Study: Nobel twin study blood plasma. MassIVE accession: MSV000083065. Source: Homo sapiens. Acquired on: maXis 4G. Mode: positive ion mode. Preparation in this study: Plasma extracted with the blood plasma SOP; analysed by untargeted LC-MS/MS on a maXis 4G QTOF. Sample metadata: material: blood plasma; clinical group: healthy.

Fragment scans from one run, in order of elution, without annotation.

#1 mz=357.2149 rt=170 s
123.118   13 / 143.099   13
202.108   8 / 203.107   6
216.124   18 / 250.155   79
263.007   6 / 291.194   6
324.220   6 / 357.216   100

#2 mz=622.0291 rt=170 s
229.918   4 / 248.922   4
254.924   4 / 267.936   5
269.933   4 / 274.930   4
331.959   4 / 455.991   4
540.009   11 / 622.027   100

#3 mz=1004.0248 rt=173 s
80.948   13 / 137.081   16
247.929   14 / 384.926   15
703.830   14 / 786.801   15
808.946   13 / 943.994   100
944.989   39 / 945.960   20

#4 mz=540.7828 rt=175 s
228.916   16 / 371.000   13
386.252   19 / 404.941   14
479.033   18 / 498.217   15
498.493   31 / 501.509   15
507.502   100 / 519.532   13

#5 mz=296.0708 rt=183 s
102.090   70 / 108.044   66
176.025   59 / 202.104   100
229.952   73 / 257.075   66
263.235   97 / 266.961   77
271.131   59 / 275.149   60

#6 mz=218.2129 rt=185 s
81.031   7 / 83.021   8
93.073   9 / 99.082   6
139.049   7 / 174.182   8
177.108   8 / 190.979   8
214.932   6 / 218.211   100

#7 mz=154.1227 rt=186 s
95.083   6 / 103.024   8
119.079   8 / 130.027   7
131.972   14 / 133.031   6
135.082   6 / 142.064   8
152.048   6 / 154.121   100

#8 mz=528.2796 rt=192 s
86.097   100 / 87.101   21
132.101   75 / 201.124   19
245.188   27 / 251.149   52
296.157   20 / 453.719   33
462.746   19 / 510.513   20

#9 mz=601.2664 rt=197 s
224.109   16 / 225.103   40
241.092   12 / 255.113   78
256.113   27 / 285.129   28
300.158   21 / 301.118   60
301.154   22 / 601.261   100

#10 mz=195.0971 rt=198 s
82.958   25 / 112.933   62
123.046   53 / 137.137   67
138.068   63 / 155.034   27
158.020   32 / 170.972   29
179.119   26 / 195.094   100

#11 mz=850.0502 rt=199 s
196.044   12 / 250.916   16
324.930   12 / 327.009   12
553.314   15 / 692.040   12
702.722   17 / 808.005   100
809.008   18 / 850.058   25

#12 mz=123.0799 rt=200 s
78.031   24 / 79.056   37
99.949   10 / 113.962   100
118.037   39

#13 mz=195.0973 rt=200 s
98.985   20 / 102.947   23
113.955   23 / 126.937   23
135.036   21 / 152.931   23
152.948   22 / 153.008   18
184.031   21 / 195.101   100

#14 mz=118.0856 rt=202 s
90.944   4 / 91.054   4
106.018   5 / 107.018   5
118.086   100

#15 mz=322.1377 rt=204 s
81.068   8 / 159.043   16
169.107   8 / 171.118   8
177.054   21 / 193.086   10
195.062   11 / 207.065   100
260.099   9 / 303.119   40

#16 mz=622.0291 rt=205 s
245.937   9 / 267.941   4
288.937   5 / 289.945   7
290.933   6 / 291.947   5
309.949   4 / 413.978   4
540.005   11 / 622.029   100

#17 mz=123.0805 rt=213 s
79.056   11 / 95.058   12
113.962   34 / 123.079   100

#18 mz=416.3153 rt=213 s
141.098   12 / 168.071   15
221.027   11 / 254.132   11
271.149   17 / 286.092   14
299.141   56 / 300.141   13
317.694   11 / 416.313   100

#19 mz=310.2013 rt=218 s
84.043   12 / 85.030   50
120.081   11 / 141.070   65
146.936   9 / 160.992   10
186.979   9 / 237.114   9
286.125   9 / 310.204   100

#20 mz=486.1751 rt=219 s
175.034   18 / 198.915   13
302.905   15 / 307.081   14
310.145   100 / 311.145   30
324.700   15 / 380.237   14
425.953   14 / 486.172   33

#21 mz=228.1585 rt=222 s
84.959   14 / 125.984   23
128.951   15 / 143.091   14
154.125   100 / 163.015   16
177.176   15 / 186.961   21
196.130   23 / 204.002   15

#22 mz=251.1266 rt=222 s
82.027   19 / 85.028   15
98.975   13 / 159.031   15
175.112   20 / 208.056   14
211.021   17 / 211.143   20
240.963   20 / 251.130   100

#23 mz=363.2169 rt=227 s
123.080   25 / 137.099   17
139.078   13 / 163.111   53
164.117   14 / 299.142   16
301.176   17 / 332.141   13
343.203   15 / 361.203   100

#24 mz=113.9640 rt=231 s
90.948   17 / 113.964   100

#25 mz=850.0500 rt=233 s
167.942   12 / 325.227   9
339.942   10 / 380.718   10
662.325   9 / 675.967   10
676.001   13 / 793.406   14
808.000   100 / 809.000   18

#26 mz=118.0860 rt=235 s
91.037   7 / 99.045   5
101.016   5 / 107.003   6
107.029   10 / 118.087   100

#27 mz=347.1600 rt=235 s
136.081   26 / 137.009   17
148.077   39 / 174.092   15
188.070   20 / 191.082   100
225.085   15 / 226.113   17
234.137   17 / 347.163   67

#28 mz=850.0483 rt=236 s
164.917   13 / 408.995   8
500.922   8 / 554.899   8
563.964   9 / 675.998   9
808.002   100 / 809.005   16
847.068   12 / 850.042   17

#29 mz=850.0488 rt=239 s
175.989   12 / 299.930   12
523.954   9 / 601.207   9
675.987   9 / 734.867   8
755.097   8 / 808.001   100
808.083   9 / 850.051   14

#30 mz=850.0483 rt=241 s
168.039   18 / 319.934   28
410.781   19 / 530.252   16
676.001   17 / 695.988   16
807.924   18 / 808.012   100
809.012   26 / 850.046   36
